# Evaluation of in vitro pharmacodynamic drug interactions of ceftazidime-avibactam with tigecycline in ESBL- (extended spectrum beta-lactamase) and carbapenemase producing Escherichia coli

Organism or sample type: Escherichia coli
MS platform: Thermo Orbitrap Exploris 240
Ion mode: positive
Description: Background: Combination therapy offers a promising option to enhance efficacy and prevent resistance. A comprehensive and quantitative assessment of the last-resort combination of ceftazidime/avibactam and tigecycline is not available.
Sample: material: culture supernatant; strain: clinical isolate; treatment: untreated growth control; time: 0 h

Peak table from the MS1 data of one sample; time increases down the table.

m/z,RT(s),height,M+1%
201.1232,102,4.0e6,-
123.0551,102,3.9e6,-
618.3128,102,3.8e6,-
183.1126,102,3.4e6,-
261.1267,102,3.4e6,-
290.1133,102,3.3e6,-
338.2071,102,3.2e6,-
261.0901,102,3.0e6,-
272.1027,102,2.7e6,-
298.1183,102,2.6e6,-
330.2021,102,2.6e6,-
424.2441,102,2.6e6,-
244.1370,102,2.5e6,-
438.2597,102,2.4e6,-
468.2336,102,2.4e6,-
277.1544,102,2.4e6,-
301.1756,102,2.3e6,-
326.1706,102,2.2e6,-
370.1970,102,2.1e6,-
602.2845,102,2.1e6,-
600.3956,102,2.0e6,27
372.2125,102,1.8e6,-
570.3490,102,1.8e6,-
378.1480,102,1.8e6,-
482.2494,102,1.8e6,-
364.1840,102,1.7e6,-
208.0967,102,1.7e6,-
377.1705,102,1.6e6,-
235.1077,102,1.6e6,-
242.1497,102,1.6e6,-
172.0967,102,1.6e6,-
570.3126,102,1.6e6,-
228.1341,102,1.5e6,-
408.2126,102,1.5e6,-
365.1702,102,1.5e6,-
568.2969,102,1.4e6,-
296.1965,102,1.4e6,-
351.1912,102,1.3e6,-
167.0813,102,1.3e6,-
329.1704,102,1.2e6,-
323.1598,102,1.2e6,-
337.1755,102,1.1e6,-
496.2761,102,1.1e6,-
657.4169,102,1.1e6,-
371.2287,102,1.1e6,-
233.0953,102,1.1e6,-
346.1755,102,1.1e6,-
287.1599,102,1.1e6,-
380.1580,102,1.0e6,-
157.0970,102,1.0e6,-
228.4167,102,9.9e5,-
582.3488,102,9.6e5,-
308.1605,102,9.5e5,-
353.1704,102,9.0e5,-
231.1126,102,8.9e5,-
367.1858,102,8.6e5,-
325.1754,102,8.5e5,-
365.2068,102,8.3e5,-
143.0814,102,7.3e5,-
195.1490,102,7.0e5,-
249.1231,102,6.8e5,-
471.2808,102,6.6e5,-
333.1448,102,6.5e5,-
182.0810,102,6.5e5,-
464.2383,102,6.4e5,-
384.2129,102,6.2e5,-
412.2228,103,7.4e6,25
620.3647,103,4.5e6,30
572.3648,103,3.4e6,25
229.1180,103,3.3e6,-
443.3227,103,2.7e6,-
669.4170,103,2.6e6,34
683.4326,103,2.6e6,33
60.0443,103,2.4e6,-
455.3224,103,2.0e6,-
552.3749,103,1.9e6,-
685.4483,103,1.8e6,-
130.0497,103,1.7e6,-
782.5009,103,1.6e6,-
618.3516,103,1.4e6,-
259.1073,103,1.1e6,-
187.1075,103,9.8e5,-
337.2230,103,8.4e5,-
185.0919,103,6.8e6,-
126.0547,103,1.8e6,-
523.2579,103,1.7e6,-
276.1338,103,1.5e6,-
482.2970,103,1.3e6,-
588.3421,103,1.2e6,-
189.1020,103,9.9e5,-
169.1334,103,9.8e5,-
227.1025,104,5.7e6,10
406.1970,104,5.1e6,22
209.0919,104,3.4e6,11
171.1490,104,1.1e6,-
364.1288,104,8.7e5,-
382.1394,105,4.0e6,23
90.0548,105,3.1e6,-
768.5214,105,1.8e6,41
784.5531,105,1.6e6,-
195.1126,106,1.4e6,-
220.1178,106,1.3e6,-
881.6053,106,1.1e6,42
650.3747,106,9.2e5,-
156.1129,106,7.4e5,-
70.0650,107,4.3e6,-
330.2383,107,1.4e6,-
369.1653,107,1.3e6,-
129.0657,107,7.0e5,-
351.1548,107,6.9e5,-
330.2293,107,6.4e5,-
629.3744,108,1.7e6,41
560.4010,108,1.5e6,-
176.0915,108,1.3e6,-
158.0810,108,1.2e6,-
516.3386,108,8.8e5,32
268.1289,108,7.0e5,-
224.1756,108,6.2e5,-
643.4378,109,1.4e6,-
175.1075,109,7.8e5,-
245.1282,109,7.4e5,-
360.1584,110,5.5e6,16
272.1602,110,3.0e6,15
227.0813,110,2.3e6,-
604.3365,110,2.2e6,23
419.1809,111,1.8e6,19
179.1177,111,1.4e6,-
192.1018,111,1.3e6,-
247.1926,111,1.1e6,-
602.2846,111,1.0e6,40
167.1177,111,9.5e5,-
663.3587,111,7.9e5,35
125.1071,111,6.5e5,-
638.3207,111,5.9e5,-
489.2736,112,2.1e6,28
510.3279,112,1.6e6,-
122.0729,112,1.4e6,-
631.4379,112,6.2e5,-
137.1071,113,2.1e6,-
149.1071,113,1.2e6,-
492.2894,113,8.2e5,-
463.2885,114,2.3e6,17
323.1386,114,2.2e6,22
101.1072,114,2.0e6,-
459.2597,114,1.4e6,-
212.1028,114,1.1e6,-
756.5213,114,1.0e6,47
479.2625,114,1.0e6,32
378.1487,114,9.3e5,-
400.2552,114,8.7e5,-
352.1322,114,7.1e5,-
195.0762,115,2.0e6,-
691.4491,115,9.8e5,44
315.2104,115,9.5e5,-
785.5562,115,7.1e5,-
403.1497,115,6.1e5,-
320.1237,116,6.2e6,19
105.0697,116,4.8e6,-
122.0962,116,4.5e6,-
340.1863,116,4.3e6,18
473.2753,116,2.6e6,30
302.1132,116,1.9e6,-
487.3121,116,1.7e6,33
317.1339,116,1.6e6,-
399.2598,116,1.2e6,-
564.3020,116,7.2e5,-
615.3586,116,6.8e5,-
227.1025,116,3.9e6,13
378.2384,116,1.2e6,-
507.2419,116,1.2e6,-
470.2968,116,1.1e6,-
521.2963,116,8.2e5,39
503.2163,116,6.2e5,-
245.1494,117,5.7e6,13
471.2444,117,2.2e6,28
782.5371,117,1.7e6,49
582.3121,117,1.1e6,35
175.0864,117,1.0e6,-
251.1420,117,1.0e6,-
251.1599,117,9.5e5,-
558.3491,117,6.7e5,-
469.2286,117,5.9e5,-
305.1704,118,7.9e5,-
584.3645,119,4.7e6,32
120.0805,119,1.8e6,-
681.4169,119,1.2e6,34
251.1411,119,1.0e6,-
473.2965,119,9.7e5,-
568.3331,119,7.1e5,-
201.1595,119,5.8e5,-
245.1791,120,1.3e6,-
590.3294,120,1.2e6,40
374.2283,120,1.0e6,-
216.1421,120,6.3e5,-
87.0996,120,6.3e5,-
144.0653,120,6.0e5,-
440.1810,121,1.5e6,35
587.3842,121,7.1e5,-
346.1428,121,6.6e5,-
409.2441,121,5.8e5,-
